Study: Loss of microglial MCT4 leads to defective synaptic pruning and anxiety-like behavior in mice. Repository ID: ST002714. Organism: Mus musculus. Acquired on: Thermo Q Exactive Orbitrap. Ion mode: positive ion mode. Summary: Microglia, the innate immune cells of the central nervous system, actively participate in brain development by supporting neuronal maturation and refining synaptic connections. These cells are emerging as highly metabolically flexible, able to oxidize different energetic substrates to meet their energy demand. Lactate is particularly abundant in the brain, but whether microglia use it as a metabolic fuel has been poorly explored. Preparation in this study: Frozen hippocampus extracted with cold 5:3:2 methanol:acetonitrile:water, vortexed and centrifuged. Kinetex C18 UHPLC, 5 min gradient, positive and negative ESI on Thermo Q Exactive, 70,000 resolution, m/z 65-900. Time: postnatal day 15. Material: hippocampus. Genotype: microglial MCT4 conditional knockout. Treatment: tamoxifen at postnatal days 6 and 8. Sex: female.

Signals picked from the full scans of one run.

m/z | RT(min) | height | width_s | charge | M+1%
83.060 | 0.05 | 8.8e6 | 1 | - | -
90.526 | 0.05 | 8.7e6 | 2 | - | -
89.507 | 0.05 | 2.7e6 | 2 | - | -
81.521 | 0.07 | 1.8e6 | 2 | - | -
89.507 | 0.09 | 2.8e6 | 2 | - | -
81.521 | 0.09 | 2.0e6 | 3 | - | -
102.034 | 0.11 | 1.0e7 | 9 | - | -
90.526 | 0.11 | 9.2e6 | 7 | - | -
83.060 | 0.11 | 7.8e6 | 2 | - | -
81.521 | 0.11 | 1.8e6 | 3 | - | -
113.964 | 0.11 | 1.4e7 | 6 | - | -
89.507 | 0.15 | 2.8e6 | 6 | - | -
98.512 | 0.16 | 1.6e7 | 13 | - | -
90.526 | 0.16 | 8.9e6 | 2 | - | -
102.034 | 0.19 | 9.0e6 | 1 | - | -
83.061 | 0.19 | 8.0e6 | 2 | - | -
81.521 | 0.20 | 2.0e6 | 4 | - | -
113.964 | 0.24 | 1.4e7 | 3 | - | -
83.060 | 0.24 | 1.1e7 | 3 | - | -
159.969 | 0.24 | 3.3e6 | 9 | - | -
81.521 | 0.24 | 2.0e6 | 5 | - | -
89.507 | 0.24 | 2.9e6 | 1 | - | -
83.060 | 0.25 | 9.1e6 | 2 | - | -
113.964 | 0.27 | 1.3e7 | 1 | - | -
159.969 | 0.27 | 3.2e6 | 1 | - | -
98.512 | 0.29 | 1.5e7 | 4 | - | -
110.020 | 0.31 | 1.7e7 | 13 | 1 | 0
113.964 | 0.31 | 1.4e7 | 4 | - | -
90.526 | 0.31 | 8.8e6 | 3 | - | -
159.969 | 0.31 | 3.2e6 | 4 | - | -
89.507 | 0.32 | 2.8e6 | 6 | - | -
83.060 | 0.35 | 1.0e7 | 7 | - | -
102.034 | 0.35 | 1.0e7 | 4 | 1 | 1
89.507 | 0.35 | 2.7e6 | 2 | - | -
102.034 | 0.37 | 9.6e6 | 2 | 1 | 1
81.521 | 0.37 | 2.0e6 | 4 | - | -
89.507 | 0.38 | 2.7e6 | 3 | - | -
90.526 | 0.40 | 9.0e6 | 3 | - | -
159.969 | 0.40 | 3.5e6 | 4 | - | -
102.034 | 0.41 | 9.8e6 | 3 | - | -
83.060 | 0.42 | 9.1e6 | 3 | - | -
81.521 | 0.43 | 1.9e6 | 2 | - | -
98.512 | 0.44 | 1.7e7 | 9 | - | -
79.018 | 0.44 | 2.0e6 | 25 | - | -
89.507 | 0.45 | 3.2e6 | 3 | - | -
83.061 | 0.46 | 5.3e6 | 2 | - | -
113.964 | 0.48 | 1.5e7 | 4 | - | -
102.034 | 0.48 | 1.1e7 | 2 | - | -
81.521 | 0.48 | 2.2e6 | 3 | - | -
98.512 | 0.49 | 1.6e7 | 3 | - | -
83.061 | 0.49 | 8.9e6 | 2 | - | -
83.060 | 0.53 | 9.9e6 | 1 | - | -
102.034 | 0.55 | 9.0e6 | 1 | - | -
113.964 | 0.56 | 1.7e7 | 2 | - | -
90.526 | 0.56 | 9.2e6 | 2 | - | -
89.507 | 0.56 | 3.5e6 | 5 | - | -
81.521 | 0.56 | 2.0e6 | 2 | - | -
98.512 | 0.57 | 1.9e7 | 6 | - | -
146.165 | 0.57 | 7.3e6 | 2 | 1 | 6
111.020 | 0.57 | 1.7e6 | 7 | - | -
110.522 | 0.57 | 1.5e6 | 29 | - | -
129.139 | 0.57 | 1.5e6 | 2 | 1 | 8
110.020 | 0.57 | 1.9e7 | 9 | 1 | 0
159.969 | 0.57 | 4.5e6 | 4 | - | -
94.045 | 0.58 | 5.6e6 | 1 | - | -
82.537 | 0.58 | 4.2e6 | 2 | 1 | 5
124.041 | 0.58 | 7.9e5 | 1 | 1 | 12
89.507 | 0.59 | 4.3e6 | 2 | - | -
111.020 | 0.59 | 1.4e6 | 2 | - | -
109.023 | 0.59 | 1.1e6 | 2 | 1 | 7
71.029 | 0.59 | 6.3e5 | 2 | - | -
94.045 | 0.60 | 2.7e7 | 2 | 1 | 0
82.537 | 0.60 | 1.8e7 | 1 | 1 | 1
151.036 | 0.60 | 1.7e7 | 2 | 1 | 3
123.040 | 0.60 | 1.6e7 | 2 | 1 | 12
128.019 | 0.60 | 6.1e6 | 2 | 1 | 2
95.044 | 0.60 | 4.0e6 | 2 | - | -
83.536 | 0.60 | 3.1e6 | 2 | - | -
72.081 | 0.60 | 2.8e6 | 2 | 1 | 3
100.024 | 0.60 | 2.7e6 | 2 | 1 | 2
94.546 | 0.60 | 2.6e6 | 2 | - | -
83.038 | 0.60 | 2.3e6 | 2 | - | -
152.036 | 0.60 | 1.9e6 | 2 | 1 | 9
141.051 | 0.60 | 1.8e6 | 2 | 1 | 4
164.067 | 0.60 | 1.6e6 | 2 | 1 | 9
89.107 | 0.60 | 1.5e6 | 2 | - | -
82.014 | 0.60 | 1.3e6 | 2 | 1 | 13
83.039 | 0.60 | 1.1e6 | 2 | - | -
255.939 | 0.60 | 8.7e5 | 2 | 1 | 15
129.020 | 0.60 | 6.7e5 | 2 | - | -
296.965 | 0.60 | 5.8e5 | 2 | 1 | 18
126.103 | 0.60 | 1.4e6 | 2 | 1 | 8
94.547 | 0.60 | 1.0e6 | 2 | - | -
147.113 | 0.61 | 1.3e7 | 2 | 1 | 6
130.086 | 0.61 | 7.5e6 | 2 | 1 | 6
84.081 | 0.61 | 1.9e6 | 2 | - | -
114.061 | 0.61 | 9.4e5 | 2 | - | -
156.077 | 0.62 | 9.2e6 | 1 | 1 | 6
169.095 | 0.62 | 1.2e6 | 1 | - | -
191.077 | 0.62 | 9.3e5 | 2 | - | -
123.594 | 0.62 | 6.6e5 | 2 | - | -
207.051 | 0.62 | 1.2e6 | 1 | - | -
320.869 | 0.62 | 9.1e5 | 2 | - | -
178.059 | 0.62 | 8.0e5 | 2 | - | -
223.025 | 0.62 | 5.7e5 | 1 | - | -
242.926 | 0.63 | 6.6e6 | 2 | 1 | 3
175.119 | 0.63 | 5.8e6 | 3 | 1 | 5
189.160 | 0.63 | 5.2e6 | 2 | 1 | 9
410.848 | 0.63 | 4.0e6 | 2 | - | -
90.977 | 0.63 | 3.9e6 | 2 | - | -
106.951 | 0.63 | 3.6e6 | 1 | - | -
326.887 | 0.63 | 2.6e6 | 2 | - | -
478.836 | 0.63 | 2.6e6 | 1 | - | -
394.874 | 0.63 | 2.2e6 | 2 | - | -
174.938 | 0.63 | 2.0e6 | 2 | - | -
562.797 | 0.63 | 1.8e6 | 1 | - | -
226.952 | 0.63 | 1.4e6 | 2 | - | -
462.862 | 0.63 | 1.3e6 | 1 | - | -
546.823 | 0.63 | 1.1e6 | 1 | - | -
630.785 | 0.63 | 1.1e6 | 1 | - | -
216.015 | 0.63 | 8.9e5 | 2 | - | -
310.913 | 0.63 | 8.8e5 | 1 | - | -
158.964 | 0.63 | 8.3e5 | 1 | - | -
614.811 | 0.63 | 7.4e5 | 1 | - | -
412.846 | 0.63 | 7.2e5 | 1 | - | -
378.900 | 0.63 | 7.0e5 | 1 | - | -
698.773 | 0.63 | 6.6e5 | 1 | - | -
336.843 | 0.63 | 6.5e5 | 2 | - | -
782.734 | 0.63 | 6.0e5 | 1 | - | -
530.849 | 0.63 | 5.8e5 | 1 | - | -
122.925 | 0.63 | 4.0e7 | 1 | - | -
274.873 | 0.63 | 1.8e7 | 1 | 1 | 3
258.899 | 0.63 | 1.2e7 | 2 | 1 | 3
290.847 | 0.63 | 9.9e6 | 1 | - | -
206.886 | 0.63 | 7.0e6 | 1 | - | -
190.912 | 0.63 | 6.9e6 | 2 | - | -
124.923 | 0.63 | 6.0e6 | 1 | - | -
342.861 | 0.63 | 4.1e6 | 2 | - | -
426.822 | 0.63 | 3.9e6 | 1 | - | -
358.835 | 0.63 | 3.4e6 | 1 | - | -
494.810 | 0.63 | 3.3e6 | 2 | - | -
292.845 | 0.63 | 2.8e6 | 1 | - | -
510.784 | 0.63 | 2.8e6 | 1 | - | -
442.796 | 0.63 | 2.4e6 | 1 | - | -
578.771 | 0.63 | 1.7e6 | 1 | - | -
208.884 | 0.63 | 1.4e6 | 1 | - | -
646.759 | 0.63 | 1.3e6 | 1 | - | -
428.820 | 0.63 | 1.1e6 | 1 | - | -
192.910 | 0.63 | 1.0e6 | 1 | - | -
496.808 | 0.63 | 9.5e5 | 1 | - | -
84.911 | 0.63 | 9.3e5 | 2 | - | -
79.990 | 0.63 | 8.0e5 | 1 | - | -
344.859 | 0.63 | 7.9e5 | 1 | - | -
201.934 | 0.65 | 8.3e6 | 1 | - | -
90.055 | 0.65 | 3.5e6 | 1 | - | -
219.027 | 0.65 | 1.4e6 | 1 | - | -
203.932 | 0.65 | 9.6e5 | 1 | - | -
163.978 | 0.65 | 2.1e7 | 2 | - | -
185.032 | 0.65 | 1.6e7 | 1 | 1 | 5
106.050 | 0.65 | 9.8e6 | 2 | 1 | 3
169.059 | 0.65 | 8.4e6 | 1 | - | -
185.960 | 0.65 | 6.9e6 | 1 | - | -
76.039 | 0.65 | 4.7e6 | 1 | - | -
222.029 | 0.65 | 3.8e6 | 2 | - | -
169.986 | 0.65 | 3.2e6 | 1 | - | -
296.066 | 0.65 | 2.4e6 | 1 | - | -
179.982 | 0.65 | 2.1e6 | 1 | - | -
203.053 | 0.65 | 2.0e6 | 2 | - | -
206.055 | 0.65 | 1.9e6 | 2 | - | -
435.989 | 0.65 | 1.2e6 | 2 | - | -
165.977 | 0.65 | 1.2e6 | 1 | - | -
151.048 | 0.65 | 8.1e5 | 1 | - | -
310.974 | 0.65 | 6.0e5 | 2 | - | -
104.107 | 0.66 | 1.5e8 | 2 | 1 | 6
104.071 | 0.66 | 1.5e8 | 1 | 1 | 4
130.050 | 0.66 | 1.2e8 | 2 | 1 | 5
147.077 | 0.66 | 1.1e8 | 2 | 1 | 5
87.044 | 0.66 | 3.1e7 | 1 | 1 | 3
86.060 | 0.66 | 2.7e7 | 1 | 1 | 4
90.055 | 0.66 | 1.9e7 | 2 | 1 | 3
134.045 | 0.66 | 1.7e7 | 3 | 1 | 4
120.066 | 0.66 | 1.0e7 | 2 | 1 | 5
258.110 | 0.66 | 5.3e6 | 2 | - | -
137.071 | 0.66 | 3.8e6 | 1 | - | -
398.033 | 0.66 | 2.6e6 | 2 | - | -
88.039 | 0.66 | 2.6e6 | 2 | - | -
69.034 | 0.66 | 2.4e6 | 2 | - | -
539.022 | 0.66 | 2.1e6 | 2 | - | -
414.008 | 0.66 | 1.9e6 | 2 | - | -
131.501 | 0.66 | 1.8e6 | 3 | - | -
523.048 | 0.66 | 1.7e6 | 2 | - | -
773.079 | 0.66 | 1.3e6 | 1 | - | -
116.034 | 0.66 | 1.2e6 | 3 | - | -
273.018 | 0.66 | 1.1e6 | 2 | - | -
101.071 | 0.66 | 1.0e6 | 2 | - | -
150.000 | 0.66 | 8.3e5 | 2 | - | -
293.145 | 0.66 | 7.7e5 | 1 | - | -
522.121 | 0.66 | 7.4e5 | 2 | - | -
110.027 | 0.66 | 7.0e5 | 2 | - | -
80.050 | 0.66 | 6.8e5 | 1 | - | -
288.992 | 0.66 | 6.5e5 | 2 | - | -
414.037 | 0.66 | 6.3e5 | 3 | - | -
231.065 | 0.66 | 6.2e5 | 1 | - | -
420.015 | 0.66 | 6.0e5 | 2 | - | -
509.089 | 0.66 | 5.9e5 | 2 | - | -
289.023 | 0.66 | 5.8e5 | 2 | - | -
331.070 | 0.66 | 5.8e5 | 2 | - | -
451.964 | 0.66 | 5.8e5 | 1 | - | -
148.061 | 0.66 | 2.0e8 | 2 | 1 | 5
126.022 | 0.66 | 7.5e7 | 3 | 1 | 2
162.113 | 0.66 | 7.3e7 | 1 | 1 | 7
184.074 | 0.66 | 3.4e7 | 2 | 1 | 4
84.045 | 0.66 | 1.6e7 | 2 | 1 | 3
83.060 | 0.66 | 9.9e6 | 2 | - | -
102.055 | 0.66 | 8.6e6 | 1 | 1 | 3
142.027 | 0.66 | 6.2e6 | 5 | - | -
251.037 | 0.66 | 4.4e6 | 2 | 1 | 3
523.105 | 0.66 | 3.7e6 | 2 | 1 | 13
273.075 | 0.66 | 3.5e6 | 2 | - | -
118.061 | 0.66 | 2.1e6 | 1 | - | -
220.968 | 0.66 | 2.0e6 | 3 | - | -
186.017 | 0.66 | 1.7e6 | 2 | - | -
176.103 | 0.66 | 1.7e6 | 2 | - | -
170.042 | 0.66 | 1.6e6 | 3 | - | -
648.119 | 0.66 | 1.4e6 | 1 | - | -
259.059 | 0.66 | 1.3e6 | 2 | - | -
159.077 | 0.66 | 1.3e6 | 1 | - | -
267.041 | 0.66 | 1.2e6 | 2 | - | -
517.070 | 0.66 | 1.0e6 | 2 | - | -
429.971 | 0.66 | 9.6e5 | 2 | - | -
295.114 | 0.66 | 8.1e5 | 1 | - | -
74.024 | 0.66 | 7.6e5 | 2 | - | -
773.134 | 0.66 | 7.2e5 | 1 | - | -
420.072 | 0.66 | 7.0e5 | 2 | - | -
171.077 | 0.66 | 6.9e5 | 2 | - | -
398.090 | 0.66 | 6.8e5 | 2 | - | -
376.051 | 0.66 | 6.8e5 | 1 | - | -
149.058 | 0.66 | 6.1e5 | 2 | - | -
129.066 | 0.67 | 2.7e6 | 2 | - | -
152.014 | 0.67 | 7.5e5 | 3 | - | -
304.956 | 0.67 | 5.9e5 | 3 | - | -
132.077 | 0.67 | 1.9e9 | 2 | 1 | 0
133.080 | 0.67 | 8.2e7 | 2 | 1 | 1
133.074 | 0.67 | 2.0e7 | 1 | 1 | 4
114.066 | 0.67 | 6.7e6 | 2 | 1 | 5
263.146 | 0.67 | 6.7e6 | 2 | 1 | 8
74.060 | 0.67 | 4.6e6 | 2 | - | -
170.033 | 0.67 | 2.8e6 | 2 | - | -
249.156 | 0.67 | 2.3e6 | 2 | - | -
72.055 | 0.67 | 1.2e6 | 2 | - | -
167.049 | 0.67 | 6.1e5 | 2 | - | -
191.103 | 0.67 | 5.6e5 | 2 | - | -
146.118 | 0.68 | 1.6e7 | 1 | - | -
110.020 | 0.68 | 4.4e6 | 1 | - | -
154.059 | 0.68 | 2.7e6 | 2 | - | -
136.049 | 0.68 | 1.5e6 | 2 | - | -
132.520 | 0.68 | 6.0e5 | 3 | - | -
116.071 | 0.68 | 2.2e7 | 1 | 1 | 5
98.984 | 0.68 | 1.3e6 | 1 | - | -
70.065 | 0.68 | 1.2e6 | 1 | - | -
81.521 | 0.68 | 1.1e6 | 2 | - | -
310.113 | 0.68 | 9.7e5 | 2 | - | -
324.059 | 0.68 | 8.4e5 | 2 | - | -
244.093 | 0.69 | 2.8e6 | 1 | - | -
112.051 | 0.69 | 2.0e6 | 2 | - | -
140.507 | 0.69 | 7.2e5 | 3 | - | -
386.026 | 0.69 | 6.5e5 | 1 | - | -
141.066 | 0.69 | 5.7e5 | 1 | - | -
348.071 | 0.69 | 1.8e7 | 2 | 1 | 10
74.097 | 0.69 | 1.9e6 | 1 | - | -
247.042 | 0.69 | 1.8e6 | 4 | - | -
370.052 | 0.69 | 9.5e5 | 1 | - | -
325.043 | 0.69 | 7.0e5 | 7 | - | -
277.103 | 0.70 | 1.2e6 | 2 | - | -
308.091 | 0.70 | 1.0e8 | 2 | 1 | 11
137.046 | 0.70 | 6.3e7 | 2 | 1 | 5
204.123 | 0.70 | 5.5e7 | 1 | 1 | 9
118.086 | 0.70 | 1.7e7 | 2 | 1 | 5
160.133 | 0.70 | 1.7e7 | 2 | 1 | 7
182.081 | 0.70 | 1.2e7 | 1 | 1 | 8
83.060 | 0.70 | 1.1e7 | 2 | - | -
269.088 | 0.70 | 5.9e6 | 1 | 1 | 10
192.160 | 0.70 | 5.3e6 | 1 | 1 | 8
146.093 | 0.70 | 4.6e6 | 2 | - | -
72.081 | 0.70 | 4.5e6 | 2 | - | -
177.040 | 0.70 | 3.5e6 | 1 | - | -
346.047 | 0.70 | 2.2e6 | 1 | 1 | 15
130.087 | 0.70 | 1.9e6 | 2 | - | -
194.118 | 0.70 | 1.8e6 | 2 | 1 | 10
123.044 | 0.70 | 1.4e6 | 2 | - | -
349.118 | 0.70 | 1.4e6 | 1 | - | -
576.172 | 0.70 | 1.3e6 | 1 | - | -
268.104 | 0.70 | 1.2e6 | 2 | - | -
615.176 | 0.70 | 1.2e6 | 1 | - | -
364.066 | 0.70 | 1.2e6 | 9 | - | -
136.062 | 0.70 | 1.0e6 | 2 | - | -
284.099 | 0.70 | 9.8e5 | 1 | - | -
271.985 | 0.70 | 9.6e5 | 2 | - | -
138.043 | 0.70 | 8.3e5 | 1 | - | -
141.019 | 0.70 | 8.1e5 | 1 | - | -
179.049 | 0.70 | 7.9e5 | 1 | - | -
162.076 | 0.70 | 6.8e5 | 3 | - | -
145.097 | 0.70 | 6.8e5 | 1 | - | -
656.138 | 0.70 | 6.2e5 | 1 | - | -
176.056 | 0.71 | 1.2e7 | 3 | 1 | 6
150.059 | 0.71 | 8.2e6 | 1 | 1 | 5
330.073 | 0.71 | 5.1e6 | 2 | 1 | 10
349.055 | 0.71 | 4.7e6 | 9 | 1 | 12
158.045 | 0.71 | 3.2e6 | 3 | 1 | 6
136.076 | 0.71 | 2.7e6 | 1 | - | -
241.155 | 0.71 | 2.4e6 | 1 | 1 | 13
165.055 | 0.71 | 2.3e6 | 1 | 1 | 11
133.032 | 0.71 | 2.1e6 | 1 | - | -
146.027 | 0.71 | 1.9e6 | 4 | - | -
291.070 | 0.71 | 1.5e6 | 2 | - | -
125.987 | 0.71 | 1.2e6 | 3 | - | -
307.044 | 0.71 | 1.2e6 | 2 | - | -
248.149 | 0.71 | 1.1e6 | 1 | - | -
214.011 | 0.71 | 9.8e5 | 2 | - | -
149.024 | 0.71 | 8.0e5 | 3 | - | -
229.155 | 0.71 | 7.9e5 | 1 | - | -
218.139 | 0.71 | 7.3e5 | 2 | - | -
113.035 | 0.71 | 7.2e5 | 1 | - | -
313.012 | 0.71 | 7.0e5 | 3 | - | -
119.049 | 0.71 | 6.9e5 | 1 | - | -
307.083 | 0.71 | 6.3e5 | 1 | - | -
147.044 | 0.71 | 6.3e5 | 1 | - | -
400.158 | 0.71 | 6.0e5 | 1 | - | -
129.018 | 0.71 | 5.8e5 | 1 | - | -
110.522 | 0.71 | 7.5e5 | 3 | - | -
98.984 | 0.72 | 2.8e6 | 9 | - | -
153.139 | 0.72 | 8.6e5 | 3 | - | -
172.957 | 0.73 | 2.9e6 | 3 | 1 | 3
86.097 | 0.73 | 1.3e6 | 3 | - | -
81.521 | 0.74 | 2.1e6 | 4 | - | -
261.058 | 0.74 | 7.8e5 | 5 | - | -
102.034 | 0.74 | 1.0e7 | 3 | - | -
89.507 | 0.75 | 3.1e6 | 7 | - | -
123.055 | 0.75 | 3.8e7 | 8 | 1 | 6
83.060 | 0.75 | 1.7e7 | 5 | - | -
132.102 | 0.75 | 4.0e6 | 4 | - | -
127.980 | 0.75 | 3.8e6 | 5 | 1 | 3
138.996 | 0.75 | 8.7e5 | 7 | - | -
193.930 | 0.75 | 7.4e5 | 45 | - | -
134.040 | 0.75 | 5.8e5 | 6 | - | -
113.964 | 0.76 | 8.1e6 | 6 | - | -
125.987 | 0.76 | 2.5e6 | 4 | - | -
234.957 | 0.76 | 2.2e6 | 7 | 1 | 4
169.006 | 0.76 | 2.2e6 | 4 | - | -
145.990 | 0.76 | 1.8e6 | 6 | - | -
110.522 | 0.76 | 1.3e6 | 6 | - | -
218.984 | 0.76 | 1.1e6 | 7 | - | -
105.520 | 0.76 | 8.4e5 | 6 | - | -
97.534 | 0.76 | 8.0e5 | 6 | - | -
173.985 | 0.76 | 7.4e5 | 5 | - | -
135.003 | 0.76 | 6.7e5 | 9 | - | -
90.526 | 0.76 | 5.9e6 | 5 | - | -
371.037 | 0.77 | 1.0e6 | 9 | - | -
83.061 | 0.81 | 1.3e7 | 3 | - | -
90.526 | 0.81 | 5.8e6 | 3 | - | -
172.977 | 0.81 | 9.8e5 | 13 | - | -
89.507 | 0.82 | 2.2e6 | 2 | - | -
307.083 | 0.82 | 7.2e5 | 5 | 2 | 24
220.019 | 0.82 | 7.4e5 | 10 | 1 | 10
158.045 | 0.83 | 2.9e6 | 3 | 1 | 6
227.012 | 0.83 | 2.8e6 | 4 | 1 | 6
159.028 | 0.83 | 1.3e6 | 3 | 1 | 5
148.532 | 0.83 | 8.9e5 | 4 | - | -
137.024 | 0.83 | 6.9e5 | 4 | - | -
198.038 | 0.84 | 8.5e6 | 3 | 1 | 6
271.001 | 0.84 | 1.5e6 | 4 | 1 | 8
255.029 | 0.84 | 6.5e5 | 10 | 1 | 9
182.082 | 0.86 | 1.5e6 | 6 | 1 | 10
113.964 | 0.86 | 1.1e7 | 6 | - | -
159.969 | 0.86 | 2.6e6 | 9 | - | -
89.507 | 0.86 | 2.4e6 | 2 | - | -
83.060 | 0.87 | 1.1e7 | 3 | - | -
98.512 | 0.89 | 1.3e7 | 9 | 1 | 0
90.526 | 0.89 | 7.5e6 | 4 | - | -
113.964 | 0.93 | 1.3e7 | 4 | - | -
89.507 | 0.94 | 2.4e6 | 2 | - | -
113.964 | 0.96 | 1.3e7 | 2 | - | -
83.060 | 0.96 | 1.1e7 | 3 | - | -
159.969 | 0.96 | 3.0e6 | 9 | - | -
305.098 | 0.96 | 2.3e6 | 4 | 1 | 12
143.997 | 0.96 | 1.7e6 | 26 | - | -
291.070 | 0.96 | 1.6e6 | 2 | 1 | 10
269.088 | 0.96 | 1.4e6 | 2 | 1 | 10
327.080 | 0.96 | 8.9e5 | 4 | 1 | 14
81.521 | 0.96 | 1.9e6 | 3 | - | -
89.507 | 0.98 | 2.6e6 | 1 | - | -
86.097 | 0.98 | 9.1e5 | 6 | 1 | 5
81.521 | 1.00 | 2.0e6 | 2 | - | -
98.512 | 1.00 | 1.5e7 | 1 | - | -
132.102 | 1.00 | 3.5e6 | 5 | - | -
83.061 | 1.02 | 9.3e6 | 1 | - | -
89.507 | 1.02 | 3.1e6 | 4 | - | -
98.512 | 1.04 | 1.5e7 | 4 | - | -
90.526 | 1.04 | 9.0e6 | 5 | - | -
83.060 | 1.05 | 1.3e7 | 3 | - | -
